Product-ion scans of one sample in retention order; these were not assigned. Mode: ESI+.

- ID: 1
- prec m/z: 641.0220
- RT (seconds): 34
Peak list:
[435.993, 100]
[331.956, 90]
[278.821, 87]
[444.818, 87]
[248.903, 81]
[371.966, 77]
[400.929, 77]
[492.807, 74]
[498.757, 74]
[617.984, 74]
[287.003, 71]
[387.204, 71]
[501.997, 71]
[599.502, 65]
[602.001, 65]
[338.816, 61]
[397.957, 61]
[510.931, 61]
[602.047, 61]
[455.982, 58]
[572.977, 58]
[616.010, 58]

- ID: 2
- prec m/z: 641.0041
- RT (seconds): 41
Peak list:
[602.013, 100]
[641.008, 85]
[507.091, 34]
[603.034, 26]
[331.956, 23]
[351.985, 22]
[133.970, 20]
[559.272, 20]
[266.966, 19]
[609.397, 19]
[415.973, 18]
[582.020, 17]
[582.802, 17]
[207.966, 16]
[234.920, 16]
[475.791, 16]
[604.021, 16]
[286.964, 15]
[455.977, 15]
[574.701, 15]
[333.951, 15]
[499.007, 14]

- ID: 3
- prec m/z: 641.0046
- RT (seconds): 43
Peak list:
[641.001, 100]
[602.025, 95]
[393.977, 28]
[317.991, 23]
[401.888, 21]
[479.977, 20]
[517.770, 20]
[372.961, 18]
[602.968, 18]
[637.969, 18]
[616.669, 18]
[638.982, 18]
[292.784, 17]
[518.998, 17]
[473.989, 16]
[573.861, 16]
[224.981, 15]
[343.981, 15]
[475.989, 13]
[565.840, 12]
[614.844, 12]

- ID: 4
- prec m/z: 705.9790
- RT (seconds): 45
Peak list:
[644.009, 100]
[705.984, 27]
[602.030, 20]
[645.036, 12]
[677.983, 11]
[125.988, 9]
[646.720, 8]
[87.093, 8]
[374.916, 8]
[645.648, 8]
[686.011, 8]
[525.172, 7]
[248.004, 7]
[540.013, 7]
[498.930, 7]
[517.995, 7]
[622.048, 7]
[353.925, 6]
[408.305, 6]
[505.122, 6]
[645.829, 6]
[536.655, 6]

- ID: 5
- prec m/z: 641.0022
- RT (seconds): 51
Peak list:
[602.018, 100]
[641.007, 65]
[455.981, 62]
[603.030, 49]
[422.855, 39]
[374.917, 35]
[541.982, 35]
[593.483, 32]
[296.865, 31]
[467.764, 31]
[384.829, 30]
[609.620, 30]
[213.968, 29]
[318.991, 29]
[575.555, 29]
[205.922, 27]
[575.324, 27]
[543.693, 26]
[487.934, 25]
[491.027, 25]
[400.736, 23]
[458.970, 23]

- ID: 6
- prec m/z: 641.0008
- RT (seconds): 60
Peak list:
[602.022, 100]
[641.005, 88]
[385.199, 46]
[125.990, 33]
[617.959, 32]
[514.950, 28]
[207.951, 27]
[605.639, 27]
[542.016, 26]
[607.917, 24]
[417.975, 22]
[390.873, 20]
[433.766, 20]
[517.996, 20]
[310.940, 18]
[392.915, 18]
[393.958, 17]

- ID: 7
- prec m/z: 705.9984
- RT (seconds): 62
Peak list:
[644.013, 100]
[645.020, 18]
[602.012, 12]
[397.025, 10]
[282.021, 9]
[582.023, 9]
[572.935, 9]
[618.800, 8]
[477.981, 8]
[582.426, 8]
[168.024, 7]
[398.954, 7]
[622.039, 7]
[662.654, 7]
[516.309, 7]
[544.699, 7]
[129.068, 6]
[276.945, 6]
[511.809, 5]
[562.016, 5]

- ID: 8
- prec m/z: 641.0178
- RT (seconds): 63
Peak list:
[641.010, 100]
[602.038, 46]
[301.941, 39]
[604.877, 35]
[482.907, 34]
[317.996, 33]
[439.281, 27]
[453.991, 27]
[619.963, 25]
[603.026, 23]
[450.944, 21]
[523.156, 21]
[612.660, 20]
[340.224, 19]
[484.806, 19]
[501.984, 19]
[287.751, 19]
[221.933, 18]
[520.997, 18]
[103.007, 17]
[166.009, 17]
[604.015, 16]

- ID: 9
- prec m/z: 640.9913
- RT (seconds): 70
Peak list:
[602.032, 100]
[344.889, 32]
[546.234, 29]
[584.028, 29]
[248.969, 25]
[168.003, 24]
[622.025, 22]
[290.924, 21]
[316.892, 21]
[360.905, 21]
[228.908, 20]
[269.928, 20]
[459.974, 20]
[603.011, 18]
[501.991, 17]
[519.001, 17]
[521.991, 17]
[538.017, 17]
[630.868, 17]
[311.948, 16]
[414.938, 16]
[480.982, 14]

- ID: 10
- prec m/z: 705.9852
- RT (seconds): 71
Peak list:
[644.003, 100]
[705.983, 56]
[602.024, 17]
[645.022, 14]
[379.915, 8]
[562.012, 8]
[284.065, 8]
[540.000, 8]
[205.966, 7]
[419.040, 7]
[646.016, 7]
[559.026, 7]
[640.860, 7]
[455.977, 6]
[82.941, 6]
[212.918, 6]
[558.014, 6]
[508.923, 6]
[518.003, 6]
[239.074, 5]
[87.048, 5]
[690.989, 5]

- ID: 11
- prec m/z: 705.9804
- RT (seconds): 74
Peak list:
[644.008, 100]
[705.986, 29]
[645.016, 21]
[602.025, 11]
[216.918, 8]
[696.641, 8]
[250.129, 7]
[585.648, 7]
[552.839, 5]
[420.938, 5]
[357.216, 5]
[373.972, 5]
[434.969, 5]
[440.845, 5]
[570.651, 5]
[606.681, 5]
[613.793, 5]
[643.809, 5]
[603.025, 4]
[480.006, 4]
[626.730, 4]

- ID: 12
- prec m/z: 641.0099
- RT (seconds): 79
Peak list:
[602.027, 100]
[260.948, 39]
[131.960, 38]
[355.914, 38]
[521.775, 38]
[611.712, 36]
[225.965, 35]
[312.852, 30]
[107.028, 29]
[456.848, 29]
[639.004, 29]
[454.980, 27]
[458.789, 27]
[434.961, 26]
[501.997, 25]
[501.948, 24]
[206.869, 21]
[582.013, 21]

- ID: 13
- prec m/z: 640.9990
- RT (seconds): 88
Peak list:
[641.006, 100]
[602.011, 64]
[359.387, 25]
[352.949, 24]
[535.226, 24]
[637.455, 24]
[408.773, 22]
[429.809, 22]
[593.920, 18]
[371.971, 17]
[574.784, 17]
[256.932, 16]
[588.662, 16]
[581.977, 15]
[603.899, 15]
[457.975, 14]
[603.019, 14]
[229.073, 14]
[311.945, 14]
[389.086, 14]
[518.760, 13]
[429.776, 12]

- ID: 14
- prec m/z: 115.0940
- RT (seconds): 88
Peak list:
[115.095, 100]
[96.080, 48]
[90.944, 45]
[79.054, 38]
[100.941, 27]

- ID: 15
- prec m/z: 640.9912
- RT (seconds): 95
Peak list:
[602.032, 100]
[641.000, 97]
[603.030, 39]
[622.028, 33]
[436.058, 30]
[389.898, 29]
[226.912, 25]
[457.995, 25]
[582.526, 25]
[90.978, 23]
[579.923, 23]
[417.736, 23]
[459.973, 23]
[349.200, 22]
[392.856, 21]
[634.779, 21]
[534.040, 20]
[245.980, 19]
[398.806, 19]
[415.015, 19]
[393.975, 18]
[491.118, 16]

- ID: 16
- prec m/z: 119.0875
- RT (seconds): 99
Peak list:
[96.996, 100]
[91.051, 58]

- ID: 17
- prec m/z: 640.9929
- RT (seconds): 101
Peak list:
[395.971, 100]
[641.001, 87]
[582.023, 72]
[431.964, 66]
[517.542, 60]
[498.727, 58]
[315.905, 53]
[270.924, 51]
[455.982, 51]
[602.026, 51]
[457.988, 49]
[367.912, 47]
[581.980, 45]
[393.960, 43]
[533.757, 43]
[580.840, 43]
[338.109, 42]
[533.138, 40]
[481.985, 38]
[120.979, 36]
[541.619, 32]
[607.892, 32]

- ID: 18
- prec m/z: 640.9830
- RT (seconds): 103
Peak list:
[602.032, 100]
[587.416, 64]
[601.980, 57]
[603.017, 55]
[245.937, 50]
[584.897, 50]
[455.983, 46]
[529.464, 45]
[466.848, 43]
[540.007, 43]
[564.801, 43]
[597.563, 43]
[186.962, 41]
[538.029, 41]
[257.950, 39]
[353.950, 39]
[619.090, 39]
[438.872, 38]
[308.048, 36]
[181.084, 34]
[490.012, 34]
[356.883, 32]

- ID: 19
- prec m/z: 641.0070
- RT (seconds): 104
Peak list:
[602.016, 100]
[603.004, 54]
[514.956, 41]
[622.199, 41]
[354.919, 38]
[241.004, 31]
[297.989, 28]
[602.070, 28]
[637.977, 28]
[356.052, 27]
[585.599, 27]
[457.979, 25]
[477.032, 25]
[582.031, 25]
[311.948, 23]
[332.009, 23]
[620.989, 23]
[641.000, 22]
[280.984, 18]

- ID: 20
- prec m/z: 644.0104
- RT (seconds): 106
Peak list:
[644.006, 100]
[602.014, 11]
[603.027, 5]
[641.468, 5]
[494.787, 4]
[513.182, 4]
[640.999, 4]
[253.975, 4]
[112.993, 3]
[268.982, 3]
[307.950, 3]
[438.447, 3]
[631.007, 3]
[598.170, 3]
[435.976, 3]
[489.723, 3]
[519.998, 3]
[575.566, 3]
[270.982, 3]
[316.939, 3]
[421.429, 3]
[371.958, 2]

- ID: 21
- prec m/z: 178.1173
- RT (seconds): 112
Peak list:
[119.050, 100]
[91.054, 75]
[84.961, 44]
[153.961, 24]
[120.052, 19]

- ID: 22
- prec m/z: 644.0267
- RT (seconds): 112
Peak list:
[640.997, 100]
[602.033, 39]
[540.011, 29]
[602.077, 25]
[638.224, 24]
[620.663, 23]
[353.961, 21]
[581.989, 21]
[289.972, 20]
[534.882, 20]
[224.981, 18]
[308.967, 18]
[641.464, 18]
[245.934, 17]
[562.011, 17]
[569.894, 17]
[642.029, 17]
[603.024, 16]
[617.701, 16]
[388.103, 15]
[482.779, 15]
[622.043, 15]

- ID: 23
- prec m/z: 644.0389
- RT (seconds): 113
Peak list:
[602.030, 100]
[641.007, 56]
[353.973, 19]
[296.922, 18]
[253.913, 16]
[457.988, 16]
[562.008, 16]
[603.034, 16]
[331.953, 15]
[411.913, 15]
[642.473, 15]
[427.963, 14]
[593.425, 14]
[271.929, 14]
[306.961, 14]
[549.164, 14]
[600.964, 14]
[604.034, 13]
[400.922, 11]
[637.959, 11]
[641.997, 11]
[362.846, 11]

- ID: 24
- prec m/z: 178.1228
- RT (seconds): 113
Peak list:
[178.120, 100]
[119.047, 22]
[91.054, 9]
[172.950, 5]
[140.953, 4]
[157.971, 4]
[99.003, 4]
[150.016, 3]

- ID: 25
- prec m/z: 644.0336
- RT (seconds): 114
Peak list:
[602.001, 100]
[641.001, 83]
[342.849, 67]
[641.499, 64]
[542.684, 60]
[251.922, 55]
[560.709, 55]
[253.008, 52]
[582.716, 50]
[333.999, 48]
[527.922, 48]
[624.934, 47]
[338.973, 45]
[555.950, 45]
[540.015, 43]
[397.958, 40]
[470.765, 38]
[486.866, 38]
[516.809, 38]
[394.970, 34]
[454.746, 34]
[582.015, 34]

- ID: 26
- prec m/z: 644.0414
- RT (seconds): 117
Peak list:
[602.022, 100]
[640.999, 62]
[312.925, 41]
[541.996, 38]
[638.976, 37]
[582.022, 35]
[494.010, 34]
[342.906, 30]
[336.969, 29]
[564.800, 29]
[245.941, 28]
[489.660, 26]
[264.989, 25]
[393.968, 25]
[435.979, 25]
[602.952, 24]
[641.508, 24]
[580.110, 22]
[549.775, 21]
[585.032, 20]
[396.972, 18]
[561.984, 17]

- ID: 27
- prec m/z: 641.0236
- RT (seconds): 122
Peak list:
[602.022, 100]
[637.957, 42]
[599.277, 40]
[597.985, 35]
[247.060, 33]
[246.926, 31]
[518.002, 31]
[457.986, 28]
[257.900, 27]
[572.771, 25]
[370.816, 23]
[131.954, 22]
[532.206, 22]
[186.964, 20]
[188.981, 19]
[204.960, 19]
[223.950, 19]
[479.999, 19]
[521.986, 19]
[580.910, 19]
[327.101, 18]
[532.901, 18]

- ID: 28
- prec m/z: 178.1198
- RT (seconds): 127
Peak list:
[178.123, 100]
[97.990, 11]
[119.051, 11]
[115.946, 5]
[152.986, 5]
[149.009, 5]
[165.004, 4]
[82.981, 3]

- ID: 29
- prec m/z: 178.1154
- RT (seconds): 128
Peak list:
[91.055, 100]
[119.047, 43]
[127.053, 37]
[129.038, 28]
[137.963, 22]
[135.965, 21]
[150.003, 20]
[113.962, 19]
[146.963, 19]
[149.018, 18]
[132.002, 16]

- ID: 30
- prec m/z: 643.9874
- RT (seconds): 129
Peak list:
[641.000, 100]
[602.019, 58]
[641.503, 49]
[365.881, 44]
[327.183, 40]
[409.792, 35]
[113.061, 34]
[598.828, 32]
[627.170, 32]
[348.051, 28]
[273.124, 27]
[486.919, 26]
[320.914, 25]
[555.940, 24]
[434.844, 22]
[449.967, 22]
[560.896, 21]
[248.909, 20]
[338.946, 20]
[480.989, 20]
[502.979, 20]
[540.020, 20]

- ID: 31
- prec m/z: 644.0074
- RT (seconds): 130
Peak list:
[644.012, 100]
[641.005, 30]
[602.028, 14]
[562.006, 10]
[240.865, 8]
[296.943, 7]
[472.794, 7]
[231.940, 7]
[409.985, 7]
[517.999, 7]
[431.270, 7]
[514.750, 6]
[552.054, 6]
[238.926, 6]
[519.458, 6]
[639.968, 6]
[393.955, 6]
[457.054, 6]
[598.977, 6]
[227.923, 5]
[599.963, 5]
[336.919, 5]

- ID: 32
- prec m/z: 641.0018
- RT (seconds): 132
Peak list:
[602.019, 100]
[603.024, 42]
[240.915, 27]
[338.217, 26]
[562.017, 26]
[112.052, 23]
[471.243, 22]
[373.381, 20]
[389.067, 20]
[513.991, 20]
[313.370, 19]
[456.983, 18]
[528.952, 18]
[364.953, 16]
[494.910, 16]
[499.999, 16]
[122.093, 15]
[170.968, 14]
[621.985, 14]
[511.945, 12]

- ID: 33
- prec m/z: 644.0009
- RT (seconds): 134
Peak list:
[641.005, 100]
[602.025, 37]
[641.504, 37]
[622.029, 22]
[639.052, 20]
[309.045, 20]
[487.924, 18]
[402.745, 18]
[637.964, 16]
[245.932, 15]
[371.969, 15]
[520.006, 15]
[558.668, 15]
[590.873, 15]
[229.928, 15]
[623.039, 15]
[201.974, 14]
[237.017, 14]
[250.932, 14]
[542.011, 14]
[569.260, 14]
[184.968, 13]

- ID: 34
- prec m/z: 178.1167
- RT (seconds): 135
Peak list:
[178.120, 100]
[119.049, 23]
[117.040, 9]
[120.056, 9]
[159.026, 6]
[154.942, 6]
[91.052, 4]

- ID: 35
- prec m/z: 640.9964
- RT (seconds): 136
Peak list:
[641.002, 100]
[602.030, 62]
[543.992, 31]
[562.001, 30]
[452.789, 27]
[500.000, 24]
[152.893, 19]
[274.930, 18]
[477.879, 18]
[527.473, 16]
[610.453, 16]
[418.384, 16]
[593.091, 15]
[313.204, 15]
[314.186, 15]
[326.835, 15]
[351.956, 15]
[502.000, 15]
[550.931, 15]
[609.019, 15]
[416.729, 14]
[582.843, 14]

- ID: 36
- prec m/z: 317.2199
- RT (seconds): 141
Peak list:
[102.088, 100]
[123.119, 58]
[167.998, 37]
[98.062, 33]
[315.269, 29]
[205.098, 25]
[123.080, 24]
[186.915, 24]
[150.066, 23]
[115.038, 22]
[118.062, 21]
[196.850, 21]
[94.080, 20]
[285.885, 20]
[207.953, 17]

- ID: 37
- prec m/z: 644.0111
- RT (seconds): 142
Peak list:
[644.014, 100]
[641.007, 16]
[602.027, 12]
[641.508, 12]
[603.038, 8]
[527.849, 8]
[522.438, 7]
[562.018, 7]
[185.953, 6]
[488.793, 5]
[165.087, 5]
[637.981, 5]
[286.859, 5]
[100.995, 4]
[233.035, 4]
[257.004, 4]
[573.718, 4]
[624.757, 4]
[477.766, 4]
[207.045, 3]
[229.954, 3]
[380.857, 3]

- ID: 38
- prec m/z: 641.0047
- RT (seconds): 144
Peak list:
[641.002, 100]
[602.028, 35]
[589.400, 28]
[290.828, 26]
[477.969, 26]
[588.348, 25]
[603.036, 25]
[601.966, 24]
[374.024, 22]
[581.999, 22]
[288.929, 20]
[152.977, 19]
[579.944, 19]
[254.922, 18]
[461.737, 18]
[482.859, 18]
[562.013, 18]
[449.941, 17]
[545.111, 17]
[411.175, 16]
[502.952, 16]
[247.923, 15]

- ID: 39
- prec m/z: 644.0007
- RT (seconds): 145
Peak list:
[644.009, 100]
[602.019, 26]
[641.008, 19]
[642.001, 11]
[288.935, 10]
[641.249, 8]
[474.261, 6]
[622.007, 6]
[459.429, 6]
[392.346, 6]
[540.005, 6]
[233.005, 5]
[513.717, 5]
[560.975, 5]
[501.975, 5]
[348.903, 4]
[562.014, 4]
[620.022, 4]
[539.971, 4]
[641.487, 4]
[306.789, 4]
[512.757, 4]

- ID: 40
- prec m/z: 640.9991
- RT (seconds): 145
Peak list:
[641.005, 100]
[602.023, 73]
[561.995, 58]
[540.020, 57]
[612.980, 48]
[183.982, 40]
[309.952, 40]
[215.916, 37]
[501.118, 35]
[573.939, 31]
[314.020, 30]
[318.029, 28]
[575.989, 28]
[173.896, 26]
[532.692, 26]
[574.095, 26]
[583.203, 26]
[436.739, 23]
[537.939, 23]
[619.969, 22]
[257.030, 21]
[492.975, 21]

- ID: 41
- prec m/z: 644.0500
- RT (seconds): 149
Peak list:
[641.003, 100]
[602.018, 91]
[555.093, 43]
[360.797, 42]
[542.002, 42]
[255.889, 39]
[520.000, 39]
[522.000, 37]
[604.360, 36]
[375.060, 34]
[286.835, 32]
[466.877, 32]
[371.190, 30]
[309.976, 29]
[440.090, 29]
[564.803, 29]
[329.959, 28]
[478.924, 28]
[622.013, 28]
[642.195, 28]
[253.917, 26]
[328.879, 26]

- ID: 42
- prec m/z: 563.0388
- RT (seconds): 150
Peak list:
[293.014, 100]
[294.015, 15]
[271.033, 11]
[295.008, 8]
[128.020, 4]
[311.023, 4]
[527.123, 4]
[274.929, 3]
[308.976, 3]
[456.509, 3]
[533.917, 3]
[163.840, 3]
[206.973, 3]
[143.042, 2]
[226.027, 2]
[293.948, 2]
[331.737, 2]
[345.010, 2]
[546.563, 2]
[300.073, 2]
[363.014, 2]
[476.916, 2]

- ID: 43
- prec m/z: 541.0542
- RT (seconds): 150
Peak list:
[271.032, 100]
[156.011, 41]
[272.033, 13]
[273.030, 9]
[157.015, 6]
[344.995, 2]

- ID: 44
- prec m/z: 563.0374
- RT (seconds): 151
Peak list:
[293.012, 100]
[294.014, 17]
[295.014, 15]
[271.033, 11]
[345.000, 6]
[311.032, 5]
[425.028, 5]
[326.989, 4]
[408.033, 4]
[140.016, 3]
[310.924, 3]
[530.972, 3]
[156.007, 3]
[193.076, 3]
[297.134, 3]
[290.012, 3]
[428.013, 3]
[433.831, 3]
[498.547, 3]
[253.979, 3]
[294.941, 3]
[250.002, 2]

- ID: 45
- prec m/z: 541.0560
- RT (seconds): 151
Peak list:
[271.032, 100]
[156.010, 44]
[272.037, 18]
[116.026, 5]
[157.013, 3]
[273.035, 3]
[514.863, 2]
[289.942, 2]
[309.792, 2]
[474.506, 2]

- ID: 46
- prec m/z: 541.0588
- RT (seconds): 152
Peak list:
[271.032, 100]
[156.012, 97]
[272.026, 11]
[273.024, 7]
[266.110, 6]
[345.002, 6]
[462.121, 6]
[158.019, 5]
[395.983, 5]
[117.068, 5]
[354.902, 5]
[153.061, 5]
[157.012, 4]
[270.173, 4]
[286.928, 4]
[292.995, 4]
[337.989, 4]
[451.496, 4]
[288.940, 4]
[461.065, 4]
[314.996, 4]
[386.985, 4]

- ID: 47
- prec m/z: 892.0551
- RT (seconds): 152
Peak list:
[622.028, 100]
[271.030, 51]
[540.005, 20]
[156.010, 19]
[623.035, 19]
[477.991, 9]
[624.032, 8]
[621.942, 8]
[541.006, 7]
[558.021, 6]
[475.978, 6]
[415.977, 6]
[586.864, 5]
[245.933, 5]
[329.953, 4]
[393.981, 4]
[230.972, 4]
[707.409, 4]
[345.999, 3]
[779.032, 3]
[232.920, 3]
[157.016, 3]

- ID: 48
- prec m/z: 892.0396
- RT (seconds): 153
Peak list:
[622.033, 100]
[271.031, 57]
[272.035, 16]
[156.012, 10]
[623.043, 9]
[499.728, 5]
[273.031, 5]
[331.955, 5]
[609.213, 4]
[509.007, 4]
[204.958, 4]
[359.935, 4]
[157.012, 3]
[227.925, 3]
[527.941, 3]
[693.940, 3]
[627.195, 3]
[624.930, 3]
[254.925, 3]
[317.831, 3]
[622.595, 3]
[792.341, 3]

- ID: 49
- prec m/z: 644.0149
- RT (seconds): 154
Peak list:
[644.016, 100]
[602.018, 21]
[641.001, 21]
[376.879, 14]
[385.979, 11]
[618.304, 10]
[641.513, 10]
[579.810, 10]
[599.820, 10]
[536.966, 9]
[392.813, 9]
[540.121, 8]
[348.997, 8]
[394.968, 8]
[218.969, 7]
[251.077, 7]
[252.932, 7]
[459.984, 7]
[311.952, 6]
[393.970, 6]
[554.272, 6]
[603.029, 6]

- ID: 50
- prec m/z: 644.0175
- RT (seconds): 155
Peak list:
[644.009, 100]
[641.517, 16]
[518.001, 14]
[327.999, 10]
[339.098, 10]
[575.396, 10]
[641.005, 10]
[439.431, 9]
[332.941, 8]
[515.830, 8]
[493.774, 8]
[152.154, 8]
[362.918, 8]
[404.892, 7]
[540.882, 7]
[528.931, 6]
[562.031, 6]
[347.090, 6]
[389.465, 6]
[147.952, 6]
[338.207, 6]
[602.018, 6]

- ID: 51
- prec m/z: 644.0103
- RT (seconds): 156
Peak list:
[644.008, 100]
[641.504, 27]
[641.002, 20]
[602.018, 17]
[491.134, 12]
[364.876, 12]
[566.546, 12]
[445.037, 11]
[424.706, 10]
[310.994, 9]
[541.128, 9]
[418.965, 8]
[183.954, 8]
[356.862, 8]
[493.725, 8]
[602.721, 8]
[619.997, 8]
[402.889, 7]
[474.033, 7]
[636.535, 7]
[396.950, 7]
[477.111, 7]

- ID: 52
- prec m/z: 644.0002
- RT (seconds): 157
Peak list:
[640.994, 100]
[641.504, 52]
[602.015, 50]
[544.874, 32]
[432.477, 28]
[536.980, 28]
[603.022, 28]
[400.404, 27]
[504.880, 27]
[620.658, 27]
[637.960, 24]
[583.010, 22]
[640.657, 22]
[288.933, 21]
[642.038, 18]
[410.926, 18]
[520.752, 18]
[510.723, 17]
[562.020, 17]
[605.803, 17]
[508.892, 16]
[209.008, 15]

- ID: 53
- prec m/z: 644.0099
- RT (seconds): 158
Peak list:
[644.010, 100]
[602.025, 15]
[356.966, 10]
[159.076, 9]
[641.003, 9]
[260.112, 9]
[506.330, 8]
[422.756, 8]
[498.045, 8]
[611.170, 8]
[265.933, 8]
[478.071, 8]
[525.843, 8]
[580.750, 8]
[265.106, 7]
[231.973, 7]
[402.093, 7]
[309.941, 6]
[612.050, 6]
[435.986, 6]
[549.863, 6]
[595.768, 6]

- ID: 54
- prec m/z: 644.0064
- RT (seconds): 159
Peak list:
[644.013, 100]
[641.007, 28]
[227.967, 10]
[584.013, 8]
[134.927, 8]
[596.275, 7]
[641.522, 7]
[620.845, 6]
[637.973, 6]
[329.277, 5]
[603.040, 5]
[631.906, 5]
[224.915, 5]
[498.677, 5]
[519.229, 5]
[571.824, 5]
[616.892, 5]
[523.048, 4]
[436.978, 4]
[449.780, 4]
[518.862, 4]
[546.175, 4]

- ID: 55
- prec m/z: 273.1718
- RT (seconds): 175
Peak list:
[118.998, 100]
[136.919, 100]
[250.935, 97]
[234.961, 89]
[232.080, 83]
[254.251, 83]
[189.051, 80]
[182.996, 71]
[174.100, 69]
[205.998, 69]
[229.070, 69]
[173.003, 51]
[230.139, 49]
[231.003, 49]

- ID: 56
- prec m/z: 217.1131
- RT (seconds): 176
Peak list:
[182.010, 100]
[129.068, 82]
[143.009, 75]
[141.067, 55]
[171.033, 55]
[181.121, 48]

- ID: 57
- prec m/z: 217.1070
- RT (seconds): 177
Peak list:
[217.104, 100]
[194.955, 15]
[194.041, 13]
[151.946, 11]
[196.098, 10]
[157.035, 9]
[156.995, 9]
[144.010, 8]
[174.957, 8]
[146.972, 7]
[190.947, 7]

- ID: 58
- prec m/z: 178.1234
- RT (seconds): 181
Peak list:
[178.124, 100]
[136.087, 14]
[119.048, 13]
[117.071, 10]
[149.011, 9]
[167.023, 9]
[154.937, 7]
[136.970, 6]
[150.014, 6]
[118.922, 5]
[158.959, 5]
[118.073, 5]

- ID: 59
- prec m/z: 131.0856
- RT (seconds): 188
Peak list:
[131.084, 100]
[86.097, 13]
[103.053, 8]
[116.058, 7]
[86.019, 6]

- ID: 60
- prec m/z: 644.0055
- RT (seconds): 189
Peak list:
[644.015, 100]
[641.005, 39]
[602.020, 19]
[582.024, 13]
[369.984, 10]
[460.905, 9]
[388.857, 9]
[408.854, 9]
[398.882, 8]
[465.936, 8]
[619.966, 8]
[623.082, 8]
[561.548, 8]
[322.264, 8]
[502.799, 7]
[327.974, 7]
[368.156, 7]
[408.348, 7]
[549.694, 7]
[302.187, 6]
[517.993, 6]
[603.019, 6]

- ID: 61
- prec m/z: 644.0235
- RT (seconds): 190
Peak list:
[641.008, 100]
[488.380, 69]
[562.025, 67]
[470.904, 52]
[380.941, 50]
[174.902, 48]
[378.730, 48]
[556.957, 48]
[600.951, 46]
[354.998, 44]
[434.928, 44]
[302.207, 43]
[438.005, 43]
[639.983, 41]
[128.952, 37]
[602.018, 37]
[641.992, 37]
[511.997, 35]
[604.023, 33]
[625.013, 33]
[609.671, 31]
[171.059, 30]

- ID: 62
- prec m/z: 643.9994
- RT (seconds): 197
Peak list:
[644.008, 100]
[602.008, 15]
[641.534, 13]
[205.939, 8]
[491.751, 8]
[334.949, 7]
[205.997, 7]
[561.844, 7]
[584.752, 7]
[263.934, 6]
[637.969, 6]
[229.929, 6]
[339.215, 6]
[167.998, 6]
[455.992, 6]
[621.992, 5]
[228.922, 5]
[234.886, 5]
[274.932, 5]
[334.926, 5]
[159.011, 5]
[267.882, 5]

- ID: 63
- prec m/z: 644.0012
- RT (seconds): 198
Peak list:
[644.010, 100]
[640.994, 48]
[602.014, 37]
[642.007, 18]
[641.494, 14]
[365.138, 12]
[373.962, 11]
[313.215, 11]
[388.266, 11]
[637.985, 10]
[257.002, 10]
[266.941, 9]
[571.917, 9]
[233.971, 9]
[280.067, 9]
[562.010, 9]
[585.850, 9]
[570.946, 8]
[227.961, 8]
[309.112, 8]
[342.998, 8]
[556.906, 8]

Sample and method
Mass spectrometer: maXis
Study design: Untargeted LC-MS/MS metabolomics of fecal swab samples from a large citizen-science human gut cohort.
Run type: blank
Title: AmericanGut3K dataset
Accession: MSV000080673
